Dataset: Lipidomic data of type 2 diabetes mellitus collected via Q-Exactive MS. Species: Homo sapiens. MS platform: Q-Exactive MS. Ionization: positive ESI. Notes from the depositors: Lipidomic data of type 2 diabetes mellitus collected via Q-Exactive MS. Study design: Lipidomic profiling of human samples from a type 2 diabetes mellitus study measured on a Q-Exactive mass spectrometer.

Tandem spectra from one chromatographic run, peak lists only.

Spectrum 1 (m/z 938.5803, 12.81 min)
strong (>30%): 184.073
medium (5-30%): 86.097 125.000 744.552
weak (<5%): 745.556

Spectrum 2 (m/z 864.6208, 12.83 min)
strong (>30%): 184.073
medium (5-30%): 86.097 125.000 806.567
weak (<5%): 60.082

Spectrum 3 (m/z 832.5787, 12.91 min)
strong (>30%): 184.073
medium (5-30%): 86.097 125.000 832.583
weak (<5%): 60.081

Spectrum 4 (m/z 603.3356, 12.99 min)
strong (>30%): 152.026 198.031 262.044 308.050
medium (5-30%): 125.015 169.005 170.036 603.335
weak (<5%): 140.026 263.049 577.534

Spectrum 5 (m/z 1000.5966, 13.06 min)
strong (>30%): 184.073
medium (5-30%): 86.097 125.000 806.567 807.570

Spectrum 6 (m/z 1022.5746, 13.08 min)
strong (>30%): 146.981 645.484 828.549
medium (5-30%): 86.097 623.501 646.491 769.478 829.551
weak (<5%): 85.102 91.055 92.063 184.073

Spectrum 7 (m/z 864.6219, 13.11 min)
strong (>30%): 184.073
medium (5-30%): 86.097 125.000 806.567
weak (<5%): 60.081

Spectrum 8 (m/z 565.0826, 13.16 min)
strong (>30%): 116.968 195.036 371.053
medium (5-30%): 89.060 268.949 310.997 329.006
weak (<5%): 118.984 133.086 184.856 353.044 372.056

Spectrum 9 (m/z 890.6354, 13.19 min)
strong (>30%): 184.073
medium (5-30%): 86.097 125.000 832.583
weak (<5%): 833.581

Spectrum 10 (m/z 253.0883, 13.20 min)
strong (>30%): 59.061 108.927 116.968 168.984 195.036
medium (5-30%): 126.937 132.963 193.003
weak (<5%): 90.916 150.956 150.973 211.031

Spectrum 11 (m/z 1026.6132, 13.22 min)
strong (>30%): 184.073 832.583
medium (5-30%): 86.097 125.000 833.587

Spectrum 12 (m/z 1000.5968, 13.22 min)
strong (>30%): 184.073 806.567
medium (5-30%): 86.097 125.000 807.570

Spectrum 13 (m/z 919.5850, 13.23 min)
strong (>30%): 542.490 725.555
medium (5-30%): 86.097 146.981 543.495 666.483 726.559
weak (<5%): 667.479

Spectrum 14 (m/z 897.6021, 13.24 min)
strong (>30%): 184.073
medium (5-30%): 86.097 125.000 703.574

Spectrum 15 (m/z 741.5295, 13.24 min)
strong (>30%): 86.097 162.955 184.073 682.455 741.529
medium (5-30%): 125.000
weak (<5%): 71.073 81.070 119.085 324.327 683.456

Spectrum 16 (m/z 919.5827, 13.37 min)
strong (>30%): 146.982 542.490 725.555
medium (5-30%): 86.097 92.021 543.492 666.481 726.555
weak (<5%): 71.074 378.785 667.488

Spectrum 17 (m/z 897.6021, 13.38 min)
strong (>30%): 184.073
medium (5-30%): 86.097 125.000 703.573

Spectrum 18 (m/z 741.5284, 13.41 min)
strong (>30%): 86.097 162.955 184.073 741.531
medium (5-30%): 92.024 125.000 682.456
weak (<5%): 60.081 71.074 92.017 185.076

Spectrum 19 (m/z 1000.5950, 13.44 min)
strong (>30%): 184.073
medium (5-30%): 86.097 125.000 806.567 807.569

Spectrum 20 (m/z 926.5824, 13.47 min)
strong (>30%): 184.073
medium (5-30%): 86.097 125.000 732.552
weak (<5%): 733.556

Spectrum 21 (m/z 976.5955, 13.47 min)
strong (>30%): 184.073
medium (5-30%): 86.097 125.000 782.567
weak (<5%): 783.572

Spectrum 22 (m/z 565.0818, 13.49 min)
strong (>30%): 116.968 195.036 371.053
medium (5-30%): 89.060 92.021 268.949 310.996 329.006
weak (<5%): 118.984 133.086 159.014 353.042 372.055 547.330

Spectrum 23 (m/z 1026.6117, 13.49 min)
strong (>30%): 184.073 832.583
medium (5-30%): 86.097 125.000 833.587

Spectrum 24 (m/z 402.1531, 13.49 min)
strong (>30%): 374.147
medium (5-30%): 70.053 83.061 92.023 173.021 188.069 212.067 241.094 267.072 375.151 402.153
weak (<5%): 105.070 216.063 229.094

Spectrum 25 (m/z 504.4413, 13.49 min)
strong (>30%): 181.122 282.315
medium (5-30%): 283.318 462.428
weak (<5%): 57.071 193.122 257.736 264.268 504.440

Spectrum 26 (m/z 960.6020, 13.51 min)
strong (>30%): 184.073
medium (5-30%): 86.097 125.000 766.573 767.575

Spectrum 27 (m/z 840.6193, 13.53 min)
strong (>30%): 184.073
medium (5-30%): 86.097 125.000 782.567
weak (<5%): 783.568

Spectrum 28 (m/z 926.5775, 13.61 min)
strong (>30%): 184.073
medium (5-30%): 86.097 125.000 732.552
weak (<5%): 92.021 733.552

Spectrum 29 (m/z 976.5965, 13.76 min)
strong (>30%): 184.073
medium (5-30%): 86.097 125.000 782.567 783.570

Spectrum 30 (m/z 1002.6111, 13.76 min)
strong (>30%): 184.073 808.583
medium (5-30%): 86.097 125.000 809.586
weak (<5%): 98.984

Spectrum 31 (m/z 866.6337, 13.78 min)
strong (>30%): 184.073
medium (5-30%): 86.097 125.000 651.533 808.582
weak (<5%): 60.081 102.055 809.587

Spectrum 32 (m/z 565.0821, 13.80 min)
strong (>30%): 116.968 195.036 371.054
medium (5-30%): 89.060 268.950 310.997 329.006
weak (<5%): 118.984 133.086 134.979 196.039 223.133

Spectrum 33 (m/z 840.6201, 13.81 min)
strong (>30%): 184.073
medium (5-30%): 86.097 125.000 782.567
weak (<5%): 60.081 783.570

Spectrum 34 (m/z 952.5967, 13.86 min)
strong (>30%): 184.073
medium (5-30%): 86.097 125.000 758.568 759.571

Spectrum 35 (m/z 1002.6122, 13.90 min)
strong (>30%): 184.073
medium (5-30%): 86.097 125.000 808.583 809.586

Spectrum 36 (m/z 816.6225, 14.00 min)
strong (>30%): 184.073
medium (5-30%): 86.097 125.000 758.567

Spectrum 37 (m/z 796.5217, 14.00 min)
strong (>30%): 86.097 184.073
medium (5-30%): 125.000 162.955 198.089 737.447 796.516

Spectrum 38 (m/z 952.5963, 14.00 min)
strong (>30%): 184.073
medium (5-30%): 86.097 125.000 758.567 759.571

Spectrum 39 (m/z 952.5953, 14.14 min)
strong (>30%): 184.073
medium (5-30%): 86.097 125.000 758.568 759.571

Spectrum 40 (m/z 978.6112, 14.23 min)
strong (>30%): 184.073
medium (5-30%): 86.097 125.000 784.583 785.586

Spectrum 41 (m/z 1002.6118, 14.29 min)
strong (>30%): 184.073
medium (5-30%): 86.097 125.000 808.583 809.586

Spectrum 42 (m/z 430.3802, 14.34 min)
strong (>30%): 164.083 165.091 430.379
medium (5-30%): 136.088 205.122
weak (<5%): 137.096 166.095

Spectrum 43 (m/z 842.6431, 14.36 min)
strong (>30%): 184.073
medium (5-30%): 86.097 125.000 784.584

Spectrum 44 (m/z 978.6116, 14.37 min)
strong (>30%): 184.073
medium (5-30%): 86.097 125.000 784.583 785.587

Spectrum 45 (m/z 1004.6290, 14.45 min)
strong (>30%): 184.073
medium (5-30%): 86.097 125.000 810.599 811.601

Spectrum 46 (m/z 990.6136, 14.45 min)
strong (>30%): 184.073
medium (5-30%): 86.097 125.000 796.583
weak (<5%): 797.586

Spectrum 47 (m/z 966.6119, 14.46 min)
strong (>30%): 184.073
medium (5-30%): 86.097 125.000 772.583 773.586

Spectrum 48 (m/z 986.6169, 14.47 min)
strong (>30%): 184.073
medium (5-30%): 86.097 125.000 792.589
weak (<5%): 791.575 793.589

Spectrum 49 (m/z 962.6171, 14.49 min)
strong (>30%): 184.073
medium (5-30%): 86.097 125.000 768.589
weak (<5%): 769.592

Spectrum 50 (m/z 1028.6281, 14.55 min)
strong (>30%): 184.073 834.599
medium (5-30%): 86.097 125.000 835.602

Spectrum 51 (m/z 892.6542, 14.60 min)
strong (>30%): 184.073
medium (5-30%): 86.097 125.000 834.598
weak (<5%): 835.601

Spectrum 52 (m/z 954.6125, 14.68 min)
strong (>30%): 184.073
medium (5-30%): 86.097 125.000 760.583
weak (<5%): 761.587

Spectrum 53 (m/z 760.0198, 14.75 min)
strong (>30%): 184.073
medium (5-30%): 86.097 125.000
weak (<5%): 60.081

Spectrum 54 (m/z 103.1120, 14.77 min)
strong (>30%): 53.003 61.029
medium (5-30%): 58.066 59.050 60.045 60.053 74.097
weak (<5%): 55.019 67.990

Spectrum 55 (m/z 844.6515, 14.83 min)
strong (>30%): 184.073
medium (5-30%): 86.097 125.000 786.598
weak (<5%): 60.081

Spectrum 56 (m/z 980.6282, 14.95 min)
strong (>30%): 184.073
medium (5-30%): 86.097 125.000 786.599
weak (<5%): 787.602

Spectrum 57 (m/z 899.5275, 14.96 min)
strong (>30%): 116.968 195.036 237.082
medium (5-30%): 134.978 184.073
weak (<5%): 152.989

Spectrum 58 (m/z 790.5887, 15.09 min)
strong (>30%): 184.073 280.263 298.273 596.560
medium (5-30%): 86.097 116.968 125.000 185.077 186.077 195.036 242.247 250.252 316.284 597.563

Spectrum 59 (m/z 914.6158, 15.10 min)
strong (>30%): 184.073
medium (5-30%): 86.097 125.000 720.589
weak (<5%): 721.589

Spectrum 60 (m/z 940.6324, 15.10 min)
strong (>30%): 184.073
medium (5-30%): 86.097 125.000 746.604
weak (<5%): 185.077 747.607
